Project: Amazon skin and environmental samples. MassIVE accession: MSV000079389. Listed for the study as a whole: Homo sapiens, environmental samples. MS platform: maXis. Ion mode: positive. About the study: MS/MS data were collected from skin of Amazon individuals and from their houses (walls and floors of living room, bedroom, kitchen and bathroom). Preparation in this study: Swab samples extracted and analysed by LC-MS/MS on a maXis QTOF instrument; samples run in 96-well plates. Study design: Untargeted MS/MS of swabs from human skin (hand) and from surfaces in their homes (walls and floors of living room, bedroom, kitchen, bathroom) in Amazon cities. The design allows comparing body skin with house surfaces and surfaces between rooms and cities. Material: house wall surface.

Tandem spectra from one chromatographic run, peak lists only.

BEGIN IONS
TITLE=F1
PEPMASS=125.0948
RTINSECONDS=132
81.081 23
82.034 25
97.066 31
99.083 13
107.087 57
112.048 32
114.020 23
125.094 100
END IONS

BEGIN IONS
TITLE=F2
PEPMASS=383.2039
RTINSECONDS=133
181.082 29
183.098 47
195.099 30
206.069 27
208.106 28
211.096 26
221.082 41
222.083 33
223.091 69
224.095 23
225.108 100
226.119 23
227.130 26
259.068 28
END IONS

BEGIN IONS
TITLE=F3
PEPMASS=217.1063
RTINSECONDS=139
99.041 21
111.080 23
116.005 22
141.093 28
154.130 26
157.094 28
158.052 22
163.078 22
183.100 63
195.103 23
198.122 24
199.092 21
205.092 27
217.104 100
END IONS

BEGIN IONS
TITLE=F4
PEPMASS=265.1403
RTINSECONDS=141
83.087 30
97.027 53
113.132 32
131.084 34
143.107 36
165.090 43
171.113 29
199.066 29
205.086 30
209.111 29
223.133 33
247.039 38
249.120 31
265.140 100
END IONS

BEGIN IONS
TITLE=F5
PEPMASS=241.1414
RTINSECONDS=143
99.079 27
109.102 28
129.051 30
149.097 39
153.094 41
155.069 54
157.049 32
181.049 34
181.083 46
186.090 31
199.097 39
209.111 32
225.151 33
241.139 100
END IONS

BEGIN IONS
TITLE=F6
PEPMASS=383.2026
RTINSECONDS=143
120.083 27
182.086 47
183.097 76
184.065 28
192.076 28
203.086 31
207.054 32
211.090 33
223.094 90
225.109 100
229.097 28
235.060 31
313.205 36
383.206 40
END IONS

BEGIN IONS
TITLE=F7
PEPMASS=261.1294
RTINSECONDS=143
92.945 11
111.081 11
138.046 11
143.109 12
153.024 10
153.098 11
189.170 11
198.083 11
209.154 12
210.084 12
224.140 13
240.067 11
251.086 11
261.129 100
END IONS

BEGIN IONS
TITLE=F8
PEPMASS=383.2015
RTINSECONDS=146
113.058 21
160.049 31
183.097 54
193.080 27
194.063 23
195.094 20
197.080 19
199.100 22
209.077 21
223.093 55
224.098 19
225.107 100
232.113 22
251.133 24
END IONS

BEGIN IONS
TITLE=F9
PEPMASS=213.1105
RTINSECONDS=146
97.098 48
98.107 68
109.065 52
153.090 58
155.071 72
155.104 53
169.087 80
177.093 81
183.027 46
184.175 61
193.150 47
195.101 61
195.142 66
213.108 100
END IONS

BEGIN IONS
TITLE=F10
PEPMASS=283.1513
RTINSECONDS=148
97.102 13
181.160 13
189.123 14
193.125 12
195.122 18
208.083 13
237.119 17
253.085 12
262.249 13
265.143 26
266.140 13
267.113 13
281.128 11
283.151 100
END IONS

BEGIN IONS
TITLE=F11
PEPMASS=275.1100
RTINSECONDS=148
76.038 10
152.042 12
160.063 10
161.101 10
163.113 10
171.137 10
205.017 11
217.103 22
223.086 11
241.147 14
257.107 10
257.142 10
257.248 14
275.110 100
END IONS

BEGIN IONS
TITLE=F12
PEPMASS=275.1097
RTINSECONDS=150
99.977 16
137.059 15
141.086 16
145.037 16
149.019 16
165.093 18
196.048 15
205.029 21
217.118 16
223.136 17
233.010 16
239.132 20
245.002 16
275.108 100
END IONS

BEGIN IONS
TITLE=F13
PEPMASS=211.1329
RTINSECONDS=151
107.050 28
130.084 32
135.078 38
135.122 41
149.058 27
151.074 49
161.063 29
163.061 32
167.074 30
177.096 29
181.061 30
193.052 36
193.119 37
211.134 100
END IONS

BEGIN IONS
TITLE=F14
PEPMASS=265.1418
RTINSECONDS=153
97.064 25
123.083 41
135.084 25
145.087 23
159.082 25
165.095 27
171.041 22
187.084 28
202.113 23
205.083 25
207.105 31
231.137 37
249.113 42
265.140 100
END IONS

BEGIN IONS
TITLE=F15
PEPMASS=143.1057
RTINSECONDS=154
79.053 11
81.068 14
83.049 13
83.084 15
85.065 14
97.025 14
97.063 22
103.042 13
115.075 17
125.058 12
125.095 31
131.034 13
137.053 14
143.106 100
END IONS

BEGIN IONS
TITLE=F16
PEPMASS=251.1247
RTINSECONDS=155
99.081 8
139.071 9
149.097 9
150.062 8
153.053 8
153.071 9
192.049 8
193.988 9
215.061 10
228.084 9
232.128 7
235.097 7
240.141 7
251.123 100
END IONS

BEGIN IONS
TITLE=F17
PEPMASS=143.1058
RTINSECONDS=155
83.048 18
84.042 24
97.068 59
97.103 50
98.070 22
107.088 23
114.968 19
115.073 25
118.048 23
125.096 100
126.061 23
126.099 31
127.052 23
143.104 75
END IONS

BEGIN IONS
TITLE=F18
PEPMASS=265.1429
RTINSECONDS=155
99.045 25
109.065 45
119.082 26
121.100 27
126.093 31
145.099 30
159.121 29
182.020 25
186.101 29
191.056 25
191.106 46
223.093 54
249.108 44
265.139 100
END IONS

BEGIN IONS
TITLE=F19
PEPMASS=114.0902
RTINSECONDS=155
98.107 8
104.011 13
114.092 100
END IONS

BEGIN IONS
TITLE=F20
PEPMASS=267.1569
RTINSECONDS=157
85.105 10
155.069 14
161.057 12
167.106 13
176.035 9
187.080 10
209.112 19
215.110 16
222.014 10
225.031 11
249.111 30
249.147 16
251.122 10
267.157 100
END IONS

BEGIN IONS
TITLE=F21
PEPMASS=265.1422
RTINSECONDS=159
81.948 11
99.043 20
105.069 13
109.065 17
111.105 12
127.081 17
158.072 11
161.111 11
163.040 13
207.099 15
248.134 13
249.112 33
253.075 12
265.141 100
END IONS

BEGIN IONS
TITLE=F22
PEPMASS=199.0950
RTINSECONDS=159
95.049 32
111.084 37
113.060 33
135.082 64
136.122 32
137.021 34
139.075 47
140.045 57
155.072 37
181.085 50
181.121 41
182.089 38
183.101 44
199.095 100
END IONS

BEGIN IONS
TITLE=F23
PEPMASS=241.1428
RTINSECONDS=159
99.042 23
101.059 19
111.084 19
125.098 26
145.106 25
177.123 18
181.048 23
199.097 24
207.137 34
218.045 17
223.093 28
223.129 28
225.112 18
241.141 100
END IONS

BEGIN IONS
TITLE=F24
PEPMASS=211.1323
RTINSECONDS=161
97.064 37
99.041 51
108.083 42
131.091 39
133.099 38
135.079 69
149.026 72
151.080 39
153.094 49
167.973 60
175.148 38
193.120 36
195.098 58
211.136 100
END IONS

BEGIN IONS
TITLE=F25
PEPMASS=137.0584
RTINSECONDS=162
81.066 15
96.961 12
97.027 13
109.062 13
114.968 11
122.036 15
125.032 18
125.054 13
137.059 100
END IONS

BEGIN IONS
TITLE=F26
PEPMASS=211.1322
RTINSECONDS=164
95.048 46
99.043 88
111.044 42
127.074 38
135.081 48
147.071 36
151.118 49
153.092 84
155.066 44
165.089 42
193.083 39
193.124 92
204.068 36
211.135 100
END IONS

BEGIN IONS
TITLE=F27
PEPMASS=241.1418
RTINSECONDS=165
99.043 15
101.062 12
121.100 23
143.105 22
149.093 16
153.089 26
174.046 11
181.045 19
207.139 19
223.092 15
223.128 19
225.146 15
236.051 11
241.140 100
END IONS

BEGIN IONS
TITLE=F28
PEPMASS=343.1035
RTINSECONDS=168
123.050 27
133.086 30
140.078 28
178.098 28
181.048 100
185.080 75
192.070 27
193.131 30
197.076 39
268.068 48
291.195 28
323.110 26
327.200 66
341.191 58
END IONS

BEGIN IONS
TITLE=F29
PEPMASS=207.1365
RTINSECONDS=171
111.081 45
113.053 43
123.082 43
124.083 42
147.065 40
149.024 40
149.095 100
162.112 51
165.084 41
166.082 42
181.144 46
188.102 45
190.117 40
207.135 81
END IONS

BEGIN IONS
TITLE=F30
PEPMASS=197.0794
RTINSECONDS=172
86.062 19
111.079 19
125.058 29
135.079 23
151.040 42
151.075 22
155.066 27
163.075 26
179.067 26
179.108 24
181.085 39
181.124 25
182.056 23
197.082 100
END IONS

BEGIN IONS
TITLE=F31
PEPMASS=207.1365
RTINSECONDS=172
91.053 34
96.046 33
105.065 36
107.085 41
119.061 33
123.079 74
134.096 34
145.106 44
146.078 34
149.099 86
158.064 33
161.970 37
179.958 35
207.139 100
END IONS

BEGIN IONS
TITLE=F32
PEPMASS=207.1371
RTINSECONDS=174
93.071 29
95.082 44
100.035 28
123.082 31
137.096 34
147.079 30
147.115 30
149.096 62
163.075 31
165.097 31
178.069 29
189.125 39
196.065 28
207.136 100
END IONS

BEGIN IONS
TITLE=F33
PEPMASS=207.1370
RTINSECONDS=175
105.074 20
107.052 50
109.101 19
117.039 21
130.098 19
145.085 24
149.092 33
151.082 20
161.058 25
167.108 19
186.046 24
188.102 29
194.089 19
207.136 100
END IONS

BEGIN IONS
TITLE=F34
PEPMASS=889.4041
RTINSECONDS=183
189.088 13
207.104 9
238.074 14
239.083 10
249.115 10
265.143 100
266.149 11
283.147 11
307.109 17
344.178 11
397.191 11
425.218 9
445.204 22
446.209 9
END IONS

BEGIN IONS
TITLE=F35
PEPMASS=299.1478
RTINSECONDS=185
99.043 100
107.086 70
111.085 56
127.114 53
149.057 57
153.090 54
163.078 56
187.077 54
224.078 56
261.149 57
279.143 57
280.148 87
297.165 97
299.144 71
END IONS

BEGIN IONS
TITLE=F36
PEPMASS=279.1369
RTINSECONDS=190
95.083 26
107.089 21
109.063 23
117.056 20
149.023 59
159.116 21
165.134 22
202.105 22
211.078 87
223.084 20
225.091 25
245.152 31
270.131 21
279.134 100
END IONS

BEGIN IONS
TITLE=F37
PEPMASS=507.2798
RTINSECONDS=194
135.117 8
177.162 40
181.047 18
195.174 11
211.168 23
212.174 9
213.184 37
265.106 14
265.140 32
267.157 100
268.160 14
309.162 8
373.214 11
505.130 28
END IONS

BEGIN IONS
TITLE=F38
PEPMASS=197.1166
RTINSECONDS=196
95.052 58
107.084 34
111.044 46
123.078 53
137.095 43
140.047 62
151.075 63
155.069 37
160.118 40
171.108 36
179.071 45
179.107 57
181.124 58
197.119 100
END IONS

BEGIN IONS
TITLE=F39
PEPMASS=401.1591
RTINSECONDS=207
156.062 48
167.069 89
213.115 66
213.153 67
217.085 100
221.114 53
247.095 37
251.104 41
265.142 46
291.099 47
330.113 71
383.149 75
399.308 53
401.164 76
END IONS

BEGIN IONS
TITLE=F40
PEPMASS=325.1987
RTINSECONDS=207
175.111 25
180.088 22
181.048 21
211.072 24
273.183 25
289.178 31
291.099 43
291.197 20
307.191 24
307.241 22
309.111 24
309.205 41
323.144 30
325.196 100
END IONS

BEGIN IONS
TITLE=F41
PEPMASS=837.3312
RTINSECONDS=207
151.072 37
190.061 36
205.087 37
217.085 74
235.099 37
265.107 100
315.088 46
330.106 39
363.180 37
383.147 64
401.155 78
402.170 42
419.166 49
465.215 35
END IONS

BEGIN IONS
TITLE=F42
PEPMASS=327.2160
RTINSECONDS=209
97.064 37
123.078 38
163.110 42
209.158 45
211.074 38
223.138 51
237.087 40
273.152 45
291.195 46
293.115 55
308.189 42
309.200 57
325.164 94
325.198 100
END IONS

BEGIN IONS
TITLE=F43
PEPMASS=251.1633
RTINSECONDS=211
95.083 19
119.082 18
123.078 40
133.099 17
135.079 16
146.064 14
151.112 22
169.122 20
207.192 15
209.115 18
211.094 15
218.101 17
233.158 29
251.161 100
END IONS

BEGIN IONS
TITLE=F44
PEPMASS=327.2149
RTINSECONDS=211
99.045 65
105.068 44
123.078 59
143.105 78
165.089 74
205.119 49
209.152 50
221.118 56
269.142 61
291.192 64
309.208 69
325.159 70
325.195 100
327.215 54
END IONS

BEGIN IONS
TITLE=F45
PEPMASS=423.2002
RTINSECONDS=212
121.027 19
155.074 18
167.069 100
168.072 37
181.049 20
195.110 19
231.103 18
239.091 22
249.112 26
265.148 33
387.183 27
405.185 34
407.237 17
423.195 52
END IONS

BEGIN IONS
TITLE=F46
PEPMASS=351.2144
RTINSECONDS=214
99.043 7
234.089 6
251.128 7
266.123 9
291.150 6
293.174 7
333.160 10
333.208 6
334.206 7
335.184 7
335.214 12
335.277 7
349.198 12
351.214 100
END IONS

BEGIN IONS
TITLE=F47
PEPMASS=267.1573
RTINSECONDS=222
99.044 14
99.082 14
109.064 17
115.045 13
137.099 16
163.111 15
186.110 16
207.136 16
211.127 14
231.137 21
233.150 15
249.148 28
249.187 16
267.155 100
END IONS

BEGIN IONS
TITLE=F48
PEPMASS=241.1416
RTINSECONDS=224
95.085 12
99.044 12
121.104 11
125.060 15
127.077 18
156.140 16
165.089 11
181.118 13
183.148 21
205.119 12
207.140 15
223.130 17
225.147 13
241.141 100
END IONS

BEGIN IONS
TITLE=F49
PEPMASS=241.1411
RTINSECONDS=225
83.050 13
93.066 14
97.062 12
101.060 22
123.118 11
125.094 13
127.072 15
165.089 15
183.145 23
205.156 15
222.149 13
224.026 11
229.111 13
241.140 100
END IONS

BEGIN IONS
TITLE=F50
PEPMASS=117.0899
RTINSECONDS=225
87.042 13
89.059 36
117.090 100
END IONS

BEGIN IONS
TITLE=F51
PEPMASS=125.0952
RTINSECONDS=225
83.048 15
97.102 21
107.083 40
109.096 16
125.096 100
END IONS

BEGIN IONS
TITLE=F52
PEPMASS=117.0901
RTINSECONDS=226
75.043 11
83.051 15
87.048 9
89.058 21
90.064 7
117.091 100
END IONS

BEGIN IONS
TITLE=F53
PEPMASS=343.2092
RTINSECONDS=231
97.062 34
123.082 30
137.096 38
143.108 26
155.107 39
165.086 37
173.119 26
181.051 45
323.187 26
325.140 36
325.198 27
327.175 57
341.273 25
343.207 100
END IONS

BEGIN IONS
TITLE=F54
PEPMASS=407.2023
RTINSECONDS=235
135.111 10
155.104 9
207.138 14
234.116 10
249.145 10
251.128 12
323.153 12
373.190 10
389.195 23
389.237 10
391.205 14
405.185 32
405.216 17
407.205 100
END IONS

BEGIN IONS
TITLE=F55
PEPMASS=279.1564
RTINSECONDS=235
95.046 45
123.080 39
125.094 61
127.113 37
140.081 29
149.022 92
153.090 42
171.131 35
205.092 37
221.132 50
229.077 29
251.068 33
261.160 41
279.154 100
END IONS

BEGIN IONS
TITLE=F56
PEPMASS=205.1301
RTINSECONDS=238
85.063 24
105.070 16
121.100 19
125.097 20
130.082 16
137.115 19
157.049 17
165.086 19
166.077 17
178.118 27
188.124 18
194.091 20
203.109 17
205.130 100
END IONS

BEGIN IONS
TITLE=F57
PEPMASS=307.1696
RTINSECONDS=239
99.081 58
107.047 93
107.087 55
119.085 61
131.050 56
135.080 55
147.116 53
173.097 63
183.102 56
187.111 82
273.178 55
289.149 55
290.212 100
291.194 96
END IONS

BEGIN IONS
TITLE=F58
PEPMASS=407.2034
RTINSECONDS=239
99.042 12
127.075 11
191.146 14
205.126 10
211.129 11
220.132 11
235.129 14
251.122 44
293.133 10
294.177 9
389.190 16
389.245 15
405.190 25
407.203 100
END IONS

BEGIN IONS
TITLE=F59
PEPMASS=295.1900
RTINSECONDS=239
99.045 34
99.080 46
106.086 50
125.094 31
133.065 38
149.131 39
163.111 27
183.136 27
209.118 30
211.075 31
251.218 32
271.060 31
293.168 26
295.186 100
END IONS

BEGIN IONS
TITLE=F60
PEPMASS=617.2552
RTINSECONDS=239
139.076 12
198.116 11
206.086 11
251.165 14
289.137 14
295.047 13
311.192 14
337.193 11
351.216 13
453.240 14
615.239 38
615.332 12
615.375 12
617.254 100
END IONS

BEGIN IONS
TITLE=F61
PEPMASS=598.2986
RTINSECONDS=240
99.043 9
157.064 6
167.069 11
173.098 6
184.073 100
187.112 6
191.069 9
192.072 6
283.170 10
307.167 15
337.195 7
595.335 12
596.350 9
598.297 76
END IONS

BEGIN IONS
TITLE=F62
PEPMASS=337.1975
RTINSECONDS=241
113.060 11
125.059 8
145.083 10
155.107 9
163.121 13
173.103 8
189.124 8
211.127 8
220.137 8
224.132 11
319.187 9
321.207 8
335.179 23
337.197 100
END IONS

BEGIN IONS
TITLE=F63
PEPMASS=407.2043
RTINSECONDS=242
97.063 14
109.063 10
125.096 10
223.133 10
251.124 31
309.174 10
373.232 17
387.255 10
389.187 14
390.204 10
391.242 17
405.186 41
405.223 16
407.206 100
END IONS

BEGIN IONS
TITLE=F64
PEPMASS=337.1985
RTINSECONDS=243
111.080 5
123.078 3
125.093 4
141.090 4
160.139 3
167.106 4
169.089 4
181.115 3
226.116 3
302.203 3
319.185 4
321.215 3
335.184 17
337.198 100
END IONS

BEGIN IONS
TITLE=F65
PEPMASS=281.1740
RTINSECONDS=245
107.048 90
109.114 33
127.114 34
151.115 33
155.105 57
161.071 34
180.059 33
219.139 51
228.096 38
229.085 38
236.144 33
263.160 49
265.173 39
281.171 100
END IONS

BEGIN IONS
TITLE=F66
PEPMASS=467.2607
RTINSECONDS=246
127.111 18
155.103 15
267.157 25
275.164 16
295.190 17
307.194 15
337.168 15
407.242 20
431.246 19
447.264 20
449.246 17
464.230 16
465.246 100
467.264 90
END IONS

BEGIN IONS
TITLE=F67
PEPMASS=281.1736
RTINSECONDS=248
99.041 73
121.100 88
125.097 49
127.110 80
139.109 57
147.113 58
155.108 83
165.130 70
177.088 99
194.076 56
195.101 59
245.156 73
247.167 51
263.161 100
END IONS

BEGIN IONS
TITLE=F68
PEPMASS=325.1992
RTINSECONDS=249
95.085 46
99.082 47
127.074 47
149.096 47
207.139 53
209.154 48
289.174 63
291.169 57
291.213 56
307.190 79
309.206 87
323.183 66
323.226 49
325.196 100
END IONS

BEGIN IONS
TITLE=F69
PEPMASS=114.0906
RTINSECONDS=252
87.042 6
95.054 7
95.084 13
96.078 5
96.955 1
97.061 8
112.064 4
114.091 100
END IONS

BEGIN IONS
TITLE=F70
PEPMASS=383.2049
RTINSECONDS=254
99.043 76
107.087 44
123.041 50
151.110 45
167.104 52
197.049 68
197.117 54
209.117 49
251.159 45
279.152 45
345.203 50
363.186 50
381.191 100
383.202 88
END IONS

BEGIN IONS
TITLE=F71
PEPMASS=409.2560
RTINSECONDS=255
125.094 27
133.098 20
143.105 30
155.106 18
165.127 21
215.136 19
251.161 25
373.215 24
391.207 20
392.241 21
393.258 23
407.202 37
407.236 38
409.253 100
END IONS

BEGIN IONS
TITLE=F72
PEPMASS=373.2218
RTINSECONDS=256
93.069 54
143.104 89
167.108 88
169.114 44
181.086 72
221.158 45
245.140 56
291.193 51
309.209 54
337.200 49
357.229 48
368.125 45
371.211 46
373.227 100
END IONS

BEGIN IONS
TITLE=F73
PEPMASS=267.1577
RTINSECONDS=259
98.060 13
101.059 12
107.085 15
125.097 19
127.087 13
149.131 16
169.089 12
191.103 13
225.110 19
249.116 14
249.147 25
251.167 25
251.204 14
267.157 100
END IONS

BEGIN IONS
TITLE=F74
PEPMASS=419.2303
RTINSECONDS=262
111.082 32
143.104 38
167.069 34
171.100 54
213.112 78
227.126 89
231.121 86
232.125 33
245.135 71
246.144 48
383.205 70
401.216 100
417.220 52
417.258 32
END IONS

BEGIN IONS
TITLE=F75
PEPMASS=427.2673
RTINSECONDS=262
93.067 88
95.083 57
99.043 51
107.084 80
127.073 50
155.104 71
165.087 100
175.140 50
183.100 48
353.138 48
395.243 52
425.210 76
425.247 56
427.266 48
END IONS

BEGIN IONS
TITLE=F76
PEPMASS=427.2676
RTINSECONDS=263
95.045 55
107.085 62
119.085 45
133.067 48
147.117 57
167.105 48
190.082 47
191.108 48
223.133 48
324.136 100
377.264 47
409.273 50
425.220 47
427.266 47
END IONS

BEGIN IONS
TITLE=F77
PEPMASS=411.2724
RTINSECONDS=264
99.042 71
105.070 45
109.064 46
121.062 47
133.098 52
143.108 74
167.107 58
177.095 55
211.135 46
375.252 82
393.258 70
395.241 62
409.250 100
411.278 79
END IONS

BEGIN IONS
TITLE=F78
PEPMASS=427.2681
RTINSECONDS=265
95.048 58
95.085 56
99.044 59
117.089 100
163.113 59
172.130 45
179.106 44
207.138 47
227.128 56
275.094 44
333.212 57
375.245 51
411.234 68
425.219 73
END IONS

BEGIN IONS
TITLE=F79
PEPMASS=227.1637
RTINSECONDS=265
99.081 49
100.051 35
109.101 50
119.086 46
149.135 41
151.113 78
153.093 41
167.149 36
181.093 41
191.102 46
209.153 82
211.144 55
217.145 35
227.166 100
END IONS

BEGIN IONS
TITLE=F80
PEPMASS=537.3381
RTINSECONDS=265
99.043 9
181.048 9
215.122 8
223.133 8
249.147 9
311.142 9
345.199 9
379.209 12
517.277 15
519.334 8
521.275 10
535.187 13
535.320 86
537.338 100
END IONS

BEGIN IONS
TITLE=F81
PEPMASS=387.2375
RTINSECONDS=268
107.086 22
125.095 22
135.079 31
143.104 25
167.068 19
171.103 24
351.213 37
369.225 25
369.264 24
370.236 23
371.209 22
385.255 31
385.286 19
387.234 100
END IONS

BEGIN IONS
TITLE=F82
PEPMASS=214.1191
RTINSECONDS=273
95.085 19
95.098 12
124.014 14
131.088 15
133.101 22
134.106 13
149.131 20
153.093 14
159.116 24
169.121 19
189.069 16
195.137 16
202.133 18
214.118 100
END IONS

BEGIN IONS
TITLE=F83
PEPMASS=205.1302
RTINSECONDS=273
96.090 16
99.102 16
111.115 14
121.065 13
122.091 25
133.062 12
138.126 27
142.067 17
165.138 33
176.098 14
185.047 13
192.085 19
194.129 12
205.129 100
END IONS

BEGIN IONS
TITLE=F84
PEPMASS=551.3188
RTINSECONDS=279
104.106 13
147.079 10
167.107 14
207.138 10
258.117 10
267.158 10
333.163 13
351.181 11
435.233 12
533.318 18
548.299 13
549.303 46
549.352 35
551.315 100
END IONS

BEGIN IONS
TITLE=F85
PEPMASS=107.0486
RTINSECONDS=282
106.825 6
107.048 100
107.086 17
107.259 3
107.536 10
END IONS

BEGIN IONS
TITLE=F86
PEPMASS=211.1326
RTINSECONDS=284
95.047 24
99.043 47
108.087 22
135.117 38
152.113 21
165.096 25
170.072 22
175.108 47
179.072 21
192.140 22
193.121 29
193.158 35
195.138 29
211.130 100
END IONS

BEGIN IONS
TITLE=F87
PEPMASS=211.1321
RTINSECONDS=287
95.083 34
99.043 30
111.043 34
111.078 41
114.092 23
119.082 23
120.093 23
153.127 24
168.136 22
175.106 36
175.147 33
193.123 48
193.160 28
211.131 100
END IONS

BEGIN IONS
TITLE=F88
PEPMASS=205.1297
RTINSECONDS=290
120.015 26
131.093 21
135.118 20
137.097 19
159.086 31
171.124 23
171.145 23
172.093 21
173.069 21
178.126 20
185.096 20
192.049 21
203.075 22
205.130 100
END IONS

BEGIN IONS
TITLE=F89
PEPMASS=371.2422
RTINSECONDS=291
135.080 26
161.132 26
181.123 33
183.135 29
195.101 42
199.133 43
223.130 30
258.205 45
335.223 33
340.179 27
355.220 28
369.219 29
369.289 37
371.238 100
END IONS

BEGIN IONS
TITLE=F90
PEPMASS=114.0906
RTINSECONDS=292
97.062 12
103.025 3
114.091 100
END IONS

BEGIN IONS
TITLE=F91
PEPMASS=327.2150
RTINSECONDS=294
85.063 48
153.127 43
167.108 100
172.126 43
181.118 42
209.116 45
289.177 64
291.191 74
293.207 56
309.205 86
311.218 100
325.161 60
325.187 48
325.221 50
END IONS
